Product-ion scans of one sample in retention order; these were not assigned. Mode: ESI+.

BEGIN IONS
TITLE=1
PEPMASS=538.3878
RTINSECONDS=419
95.053 59
150.078 51
183.063 53
193.150 53
197.080 83
207.138 85
225.081 50
235.134 53
309.275 51
323.268 52
333.193 54
497.393 51
534.840 87
535.321 68
535.377 95
535.424 100
536.347 98
536.365 91
END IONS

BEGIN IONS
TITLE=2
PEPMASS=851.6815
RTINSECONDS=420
63.050 78
168.105 77
227.128 100
249.106 89
295.158 73
343.141 77
381.193 81
401.276 76
453.285 88
489.299 73
510.237 82
513.350 73
541.362 78
542.136 78
544.472 77
667.500 93
675.989 73
849.510 99
END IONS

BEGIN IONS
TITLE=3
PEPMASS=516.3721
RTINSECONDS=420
76.034 21
191.188 21
235.099 18
244.141 19
249.153 18
271.174 18
294.212 22
309.289 19
313.202 17
322.239 28
425.482 20
453.337 19
469.304 17
473.203 18
513.347 79
514.358 37
514.414 22
516.378 100
END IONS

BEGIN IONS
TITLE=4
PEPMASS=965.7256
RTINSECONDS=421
125.059 61
161.137 60
189.090 62
249.113 68
262.253 52
280.171 58
335.207 75
417.281 61
437.242 58
497.245 53
501.351 68
655.395 62
729.442 55
783.152 61
961.664 76
962.651 58
963.572 100
963.633 91
END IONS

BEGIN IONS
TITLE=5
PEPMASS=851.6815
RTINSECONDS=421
121.064 85
125.112 60
131.083 63
181.099 54
217.130 56
219.139 74
235.130 56
305.103 56
314.204 61
367.223 58
369.321 57
418.264 55
454.263 58
493.319 53
651.363 59
838.447 54
848.590 70
849.540 100
END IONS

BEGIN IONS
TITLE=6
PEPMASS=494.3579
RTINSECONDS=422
183.187 39
217.177 41
262.224 38
277.183 38
317.785 37
325.212 46
327.240 49
330.273 38
349.214 47
351.328 41
376.795 41
406.229 39
425.268 41
479.378 38
487.949 38
491.328 100
491.374 40
492.338 62
END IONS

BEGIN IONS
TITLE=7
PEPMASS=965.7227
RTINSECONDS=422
100.093 60
107.058 62
121.943 65
151.074 59
165.056 66
166.885 62
217.127 100
259.161 62
328.941 64
341.134 66
361.195 76
373.271 64
414.159 64
454.373 64
506.345 77
585.415 77
722.470 61
920.660 61
END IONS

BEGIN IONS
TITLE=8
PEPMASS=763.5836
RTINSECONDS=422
121.064 59
125.092 58
153.085 56
158.966 64
184.075 52
247.080 57
289.108 89
323.148 56
433.276 60
459.308 65
494.777 62
509.335 55
516.987 72
537.345 64
579.110 53
704.496 58
760.503 64
761.487 100
END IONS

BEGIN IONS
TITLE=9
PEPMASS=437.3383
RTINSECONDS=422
105.070 73
121.101 71
154.159 61
167.111 77
185.888 71
187.145 61
211.078 59
215.212 59
233.035 61
275.279 65
331.250 60
367.290 64
396.370 61
419.334 64
433.339 64
434.238 59
435.310 80
435.343 100
END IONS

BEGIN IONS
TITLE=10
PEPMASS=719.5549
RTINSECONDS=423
109.067 45
150.068 42
179.113 38
201.048 43
217.129 41
253.115 36
310.269 40
317.987 42
417.217 42
421.224 38
437.165 39
449.280 62
522.355 37
693.954 39
716.481 58
717.384 46
717.460 97
717.491 100
END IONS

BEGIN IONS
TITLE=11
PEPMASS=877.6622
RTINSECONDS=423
68.035 49
137.065 44
167.101 41
175.115 48
207.139 47
291.157 57
301.094 42
303.196 41
319.198 62
365.190 75
389.179 46
481.321 48
595.319 58
622.275 48
818.774 41
819.446 53
875.596 100
875.816 47
END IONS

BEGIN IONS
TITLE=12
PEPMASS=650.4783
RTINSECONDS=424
119.088 39
153.977 36
155.106 44
189.173 42
201.142 38
263.178 39
283.267 77
285.142 42
297.221 42
337.104 44
343.238 40
381.186 41
419.329 40
557.833 40
595.481 40
647.338 45
647.446 99
648.439 100
END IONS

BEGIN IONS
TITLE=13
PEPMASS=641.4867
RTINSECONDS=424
170.117 36
171.116 84
198.079 42
249.169 35
261.109 49
345.204 61
383.207 51
393.218 37
395.345 35
401.217 52
436.317 48
454.342 39
455.367 51
467.297 36
467.345 53
638.420 56
638.964 36
639.413 100
END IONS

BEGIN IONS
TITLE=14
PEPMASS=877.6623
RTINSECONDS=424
90.044 48
153.058 38
173.133 39
189.156 40
291.191 42
375.213 43
399.206 41
493.341 55
595.320 45
597.353 40
647.426 45
685.077 44
687.482 41
812.601 40
873.564 62
874.568 68
875.252 53
875.585 100
END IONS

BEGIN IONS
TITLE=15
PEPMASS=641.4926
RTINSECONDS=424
121.099 35
143.092 26
159.124 25
189.122 25
191.105 30
302.186 27
345.205 34
437.326 26
455.351 35
484.928 25
561.413 28
606.395 28
611.398 35
625.412 26
638.419 76
638.467 33
639.415 100
639.452 72
END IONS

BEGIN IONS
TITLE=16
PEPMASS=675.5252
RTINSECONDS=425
161.140 48
167.109 54
245.146 60
274.205 45
309.223 51
337.109 90
377.231 53
399.309 43
405.256 61
419.228 43
444.238 50
531.378 63
557.988 44
639.512 55
672.448 65
673.378 56
673.436 100
673.447 95
END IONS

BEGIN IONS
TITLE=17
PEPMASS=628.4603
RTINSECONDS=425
179.103 70
184.116 64
203.035 64
215.139 66
229.183 56
273.192 60
331.145 62
347.261 77
421.342 60
486.295 58
531.287 63
608.488 93
619.419 64
621.419 93
625.343 79
625.408 79
625.459 100
626.432 88
END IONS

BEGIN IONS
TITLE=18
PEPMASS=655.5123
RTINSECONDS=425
172.120 49
173.094 31
183.114 30
185.124 29
185.157 29
263.185 31
277.170 31
293.122 30
293.217 32
317.170 37
345.195 37
457.265 30
469.800 30
485.313 30
511.340 56
591.349 30
652.435 41
653.437 100
END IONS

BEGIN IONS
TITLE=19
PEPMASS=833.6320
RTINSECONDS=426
117.072 42
121.103 45
184.076 72
222.087 42
270.169 41
273.205 45
293.200 62
393.224 70
418.301 59
490.276 42
509.311 51
551.304 59
581.371 66
600.460 48
639.476 46
829.541 87
831.550 100
831.661 44
END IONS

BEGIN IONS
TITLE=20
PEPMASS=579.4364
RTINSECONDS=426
59.959 31
104.055 29
215.063 29
222.932 33
261.179 45
267.129 45
292.200 35
307.201 36
339.293 30
397.337 30
449.322 40
462.322 30
508.428 30
515.383 31
517.371 41
520.420 30
536.373 37
577.407 100
END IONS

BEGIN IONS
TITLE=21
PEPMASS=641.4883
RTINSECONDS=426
169.107 18
173.132 19
186.118 18
275.154 18
279.113 18
310.208 20
325.187 19
345.200 36
347.224 24
393.240 22
455.346 30
575.356 20
606.400 40
606.894 47
638.378 21
638.420 27
638.466 23
639.448 100
END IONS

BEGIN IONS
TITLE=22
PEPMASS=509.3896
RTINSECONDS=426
91.054 35
99.044 35
149.035 35
187.151 41
193.148 37
197.076 60
204.076 33
210.097 35
211.107 36
232.004 49
236.137 35
278.044 35
280.230 33
313.273 100
314.279 38
444.282 40
506.313 31
507.296 33
END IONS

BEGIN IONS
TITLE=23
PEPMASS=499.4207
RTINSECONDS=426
105.070 21
107.080 19
109.103 27
119.083 15
121.101 16
133.100 21
135.118 18
147.115 25
149.136 20
161.132 18
162.143 15
175.149 100
189.165 40
191.181 16
192.182 16
203.182 17
217.194 16
497.361 31
END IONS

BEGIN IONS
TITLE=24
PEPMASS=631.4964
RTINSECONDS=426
157.094 49
161.098 49
169.107 50
171.814 42
265.151 43
313.260 46
326.325 54
333.201 100
363.209 48
389.259 43
425.309 51
505.344 52
515.359 43
563.402 68
590.345 57
621.421 64
629.394 90
629.434 56
END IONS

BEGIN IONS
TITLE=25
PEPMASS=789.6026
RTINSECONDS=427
95.084 34
179.065 20
184.072 51
203.190 21
211.101 25
212.160 21
233.071 21
236.135 21
479.260 23
491.296 21
507.277 41
785.474 33
785.543 100
786.046 90
786.554 70
787.045 44
787.501 40
787.538 26
END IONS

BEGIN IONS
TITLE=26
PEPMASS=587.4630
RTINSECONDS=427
133.106 38
215.075 32
217.080 58
261.148 52
269.222 40
287.157 34
293.210 32
317.168 55
331.174 37
381.041 34
421.259 54
489.290 42
547.329 40
567.464 39
584.386 100
584.886 50
585.386 78
585.884 61
END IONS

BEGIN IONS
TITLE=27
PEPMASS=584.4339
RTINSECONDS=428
133.110 48
173.136 61
254.145 47
261.108 78
270.235 48
315.161 52
317.181 62
336.241 48
381.196 66
416.172 51
431.310 66
483.362 83
484.368 58
547.389 73
548.497 52
581.361 63
581.406 100
582.416 48
END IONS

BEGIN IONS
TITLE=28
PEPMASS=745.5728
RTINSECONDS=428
109.103 53
111.047 50
124.025 52
137.102 50
167.108 59
184.076 55
228.023 57
341.278 55
375.237 70
404.223 56
404.315 57
421.243 64
463.249 100
463.288 57
464.252 61
475.199 53
742.526 100
743.506 60
END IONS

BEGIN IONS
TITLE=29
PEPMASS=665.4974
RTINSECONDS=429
174.988 27
211.093 75
225.110 30
251.179 28
275.194 29
284.917 28
292.105 31
311.317 28
313.273 39
335.183 52
347.218 27
439.367 28
478.339 35
647.449 50
649.462 27
662.457 39
662.505 29
663.462 100
END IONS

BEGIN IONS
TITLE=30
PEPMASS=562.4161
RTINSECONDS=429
66.964 11
135.091 11
141.058 10
191.104 13
207.139 17
253.110 15
261.144 23
275.979 10
278.172 11
359.214 15
375.218 10
382.304 12
495.198 11
531.300 10
539.814 10
559.131 16
559.413 100
560.408 38
END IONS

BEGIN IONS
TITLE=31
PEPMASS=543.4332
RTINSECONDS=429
71.013 32
95.086 29
109.059 31
115.054 26
147.085 28
151.032 28
151.086 29
171.101 53
216.196 26
244.144 28
261.140 32
313.278 26
333.236 41
401.242 33
540.359 30
540.861 70
541.383 100
541.862 33
END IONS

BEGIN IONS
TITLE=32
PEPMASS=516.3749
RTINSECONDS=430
94.090 28
119.051 41
146.100 43
147.118 55
172.075 29
202.119 80
227.141 29
239.241 54
248.125 100
249.129 33
257.246 58
258.257 37
266.139 35
344.185 75
404.206 35
456.312 98
457.315 33
516.375 50
END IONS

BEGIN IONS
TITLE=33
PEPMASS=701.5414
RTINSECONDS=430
182.072 39
184.075 52
215.064 39
259.177 40
317.174 63
359.216 43
377.234 53
385.235 44
386.058 39
386.241 44
400.220 45
401.231 90
403.241 50
418.232 48
429.253 39
449.312 39
511.290 50
699.459 100
END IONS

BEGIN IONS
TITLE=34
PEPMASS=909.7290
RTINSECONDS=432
149.130 65
203.072 57
295.184 66
301.214 56
307.156 63
325.266 55
441.237 69
443.315 62
505.337 73
507.318 62
509.339 61
567.407 82
611.292 62
657.466 60
659.419 61
673.432 72
907.537 90
907.599 100
END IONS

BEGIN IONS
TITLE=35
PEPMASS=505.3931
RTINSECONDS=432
95.081 67
105.068 65
117.072 61
123.046 72
152.068 77
153.122 59
171.123 59
197.075 63
207.110 63
265.143 64
295.886 60
301.203 100
319.230 60
361.075 64
395.231 83
408.292 83
419.258 63
503.328 81
END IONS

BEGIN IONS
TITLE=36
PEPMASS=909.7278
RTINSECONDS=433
99.044 60
105.066 66
109.107 58
159.122 58
333.168 60
367.218 64
369.417 59
441.228 82
447.289 79
455.241 69
481.361 100
491.346 82
566.357 60
659.454 59
753.478 67
906.592 60
907.528 72
907.623 86
END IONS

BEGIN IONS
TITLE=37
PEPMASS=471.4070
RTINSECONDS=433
105.064 71
109.063 62
119.086 54
121.099 52
129.072 54
160.127 79
167.104 71
197.134 61
201.158 62
261.098 58
280.018 54
319.234 100
321.708 56
343.228 54
356.330 54
407.326 63
409.350 54
422.771 58
END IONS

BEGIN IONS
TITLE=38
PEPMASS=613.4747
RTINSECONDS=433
105.072 6
121.067 6
153.026 6
201.088 6
216.799 6
251.807 6
285.169 6
311.128 6
315.163 9
317.174 100
318.176 14
319.183 9
319.215 6
343.191 6
368.199 6
393.367 6
610.445 7
611.421 11
END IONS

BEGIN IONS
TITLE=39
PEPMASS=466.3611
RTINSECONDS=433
128.061 61
130.083 61
135.121 70
155.072 63
174.140 55
213.123 55
219.213 56
230.076 65
231.172 57
261.140 58
407.338 89
416.076 75
426.352 55
451.222 55
451.327 99
451.367 93
463.328 100
464.312 98
END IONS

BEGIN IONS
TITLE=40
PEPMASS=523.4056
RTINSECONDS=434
105.068 17
109.109 18
129.074 18
133.102 19
170.111 19
177.128 19
197.128 21
209.079 72
211.093 87
212.097 29
217.151 36
245.131 21
267.124 23
313.275 92
314.277 23
341.204 18
490.584 19
521.345 100
END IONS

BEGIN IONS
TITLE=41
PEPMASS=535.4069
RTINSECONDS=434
131.056 42
143.087 40
161.135 39
165.017 41
245.152 48
261.105 43
262.163 40
264.166 41
264.270 43
277.150 71
319.224 40
373.325 42
411.149 39
445.725 40
493.331 80
502.348 43
532.525 41
533.362 100
END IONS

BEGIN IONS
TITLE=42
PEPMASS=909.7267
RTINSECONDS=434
99.081 39
147.109 39
188.085 39
215.145 39
241.201 39
303.161 39
357.097 39
363.190 45
479.321 40
506.372 47
507.362 84
523.352 41
601.410 50
709.451 45
905.617 42
906.580 57
907.532 84
907.582 100
END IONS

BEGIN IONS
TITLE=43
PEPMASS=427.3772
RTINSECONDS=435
100.943 65
105.072 78
119.087 100
122.108 76
129.098 100
145.099 65
159.016 81
160.127 88
161.130 67
162.988 67
174.126 98
216.003 72
253.200 91
319.219 88
384.379 65
389.856 69
425.289 83
425.490 78
END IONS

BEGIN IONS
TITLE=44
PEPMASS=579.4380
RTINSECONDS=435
99.044 30
119.088 33
139.114 31
157.049 31
267.119 95
269.123 39
283.201 35
307.295 31
313.279 36
323.146 87
385.167 30
421.316 31
426.339 39
438.267 31
477.345 40
505.352 33
577.395 100
577.467 46
END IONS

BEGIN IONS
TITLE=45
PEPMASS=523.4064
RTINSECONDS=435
109.100 13
125.097 9
127.113 9
187.154 14
203.134 9
209.076 37
210.080 13
211.094 100
212.096 9
267.117 15
313.272 50
314.279 27
427.930 9
438.788 9
501.145 9
518.272 9
519.554 9
521.347 53
END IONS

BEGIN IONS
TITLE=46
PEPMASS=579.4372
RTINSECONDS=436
111.045 23
149.142 26
183.122 25
184.122 22
187.170 21
237.224 24
249.131 24
259.152 23
265.179 22
267.118 79
268.119 49
313.272 31
325.160 22
349.285 21
430.306 22
545.335 21
576.402 41
577.405 100
END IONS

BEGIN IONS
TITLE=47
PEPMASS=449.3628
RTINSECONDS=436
88.962 37
95.953 55
131.089 42
143.085 41
145.103 46
187.151 100
193.079 37
194.047 41
201.164 41
227.180 38
281.914 39
321.240 41
327.223 46
351.313 44
391.255 37
431.359 38
440.952 39
447.326 71
END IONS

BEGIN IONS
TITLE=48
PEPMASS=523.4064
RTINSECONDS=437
125.098 5
171.101 4
179.076 3
209.079 22
210.081 5
211.094 43
212.099 3
245.139 5
257.244 4
265.101 8
267.118 13
268.123 6
313.277 21
314.278 9
389.225 3
400.447 3
448.421 3
521.344 100
END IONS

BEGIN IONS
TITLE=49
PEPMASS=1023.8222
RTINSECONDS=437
211.095 2
313.273 3
521.346 15
522.347 6
523.361 100
524.365 27
525.364 5
END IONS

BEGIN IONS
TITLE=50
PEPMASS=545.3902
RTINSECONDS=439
183.057 14
203.062 14
211.102 19
215.057 15
233.073 100
234.074 20
267.122 16
269.232 17
289.100 71
290.098 14
301.207 17
307.111 14
307.172 16
313.273 19
363.220 14
375.245 14
498.336 14
543.412 19
END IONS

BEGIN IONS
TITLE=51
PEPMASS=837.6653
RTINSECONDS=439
117.923 34
121.099 33
147.075 37
255.124 35
267.125 33
304.159 35
325.226 33
523.357 40
524.357 51
535.344 44
549.359 36
592.349 35
651.470 51
788.637 40
833.621 40
834.643 34
835.539 100
835.618 59
END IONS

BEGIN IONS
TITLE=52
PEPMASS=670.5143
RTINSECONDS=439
181.123 42
227.129 43
251.084 37
263.138 37
311.296 34
313.276 51
371.215 47
401.228 63
417.244 57
481.348 39
483.371 39
484.792 37
649.228 45
661.686 36
667.448 100
667.486 86
667.495 72
668.467 66
END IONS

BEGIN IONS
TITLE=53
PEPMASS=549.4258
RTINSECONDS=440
111.041 30
115.056 29
121.106 48
125.101 31
137.139 28
139.072 30
209.077 82
211.097 100
235.135 30
267.115 73
305.217 33
322.167 42
339.293 46
340.284 30
404.819 30
480.344 28
546.337 29
547.354 48
END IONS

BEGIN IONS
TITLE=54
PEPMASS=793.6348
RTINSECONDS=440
155.101 60
157.101 61
163.079 56
180.043 56
191.105 87
217.083 74
225.083 55
307.152 100
343.245 61
364.134 58
365.178 89
454.237 60
458.322 59
487.374 64
501.307 70
549.365 76
790.506 85
791.485 67
END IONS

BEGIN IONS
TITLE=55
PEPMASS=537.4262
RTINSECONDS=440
119.085 26
129.055 29
131.083 27
137.130 32
162.993 30
168.084 26
169.024 28
184.989 24
202.771 29
223.094 28
236.181 30
278.147 39
281.126 40
349.266 27
468.047 25
509.028 31
533.998 27
535.360 100
END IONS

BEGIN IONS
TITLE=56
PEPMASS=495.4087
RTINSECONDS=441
109.100 48
123.085 50
145.145 46
160.076 48
163.076 53
178.106 42
183.098 70
184.105 44
184.886 45
193.131 45
194.094 47
239.128 84
245.151 43
260.276 43
313.269 100
327.918 48
382.278 63
493.356 81
END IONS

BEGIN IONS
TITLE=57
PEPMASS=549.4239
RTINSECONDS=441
95.090 10
121.036 9
123.057 11
129.028 12
187.025 10
189.103 10
209.086 23
211.094 31
231.132 9
245.149 11
252.807 14
255.143 9
268.114 10
282.278 10
339.284 11
399.451 10
489.338 17
547.358 100
END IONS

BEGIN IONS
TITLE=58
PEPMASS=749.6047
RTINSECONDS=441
135.141 51
161.132 42
184.078 49
333.221 44
339.260 43
385.233 42
387.261 63
403.252 48
419.247 46
421.240 42
449.312 50
571.349 41
604.892 44
675.477 42
730.144 48
745.509 49
746.530 54
747.450 100
END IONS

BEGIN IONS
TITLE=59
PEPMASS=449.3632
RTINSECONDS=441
131.081 70
143.092 93
155.012 92
156.083 73
159.021 72
175.148 90
186.993 100
195.123 82
199.003 72
205.120 77
285.189 73
317.232 92
341.733 87
363.269 77
363.341 73
382.323 77
429.234 87
433.298 72
END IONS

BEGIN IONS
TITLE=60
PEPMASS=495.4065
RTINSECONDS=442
112.078 35
119.086 38
133.066 34
157.962 31
165.097 32
211.107 32
306.240 32
313.270 84
327.079 40
359.267 31
382.280 33
385.253 30
389.236 37
400.677 40
435.362 33
437.298 32
437.531 32
493.347 100
END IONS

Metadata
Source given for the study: LapTop
Instrument: maXis
Study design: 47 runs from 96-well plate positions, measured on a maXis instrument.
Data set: LapTop v2
Accession: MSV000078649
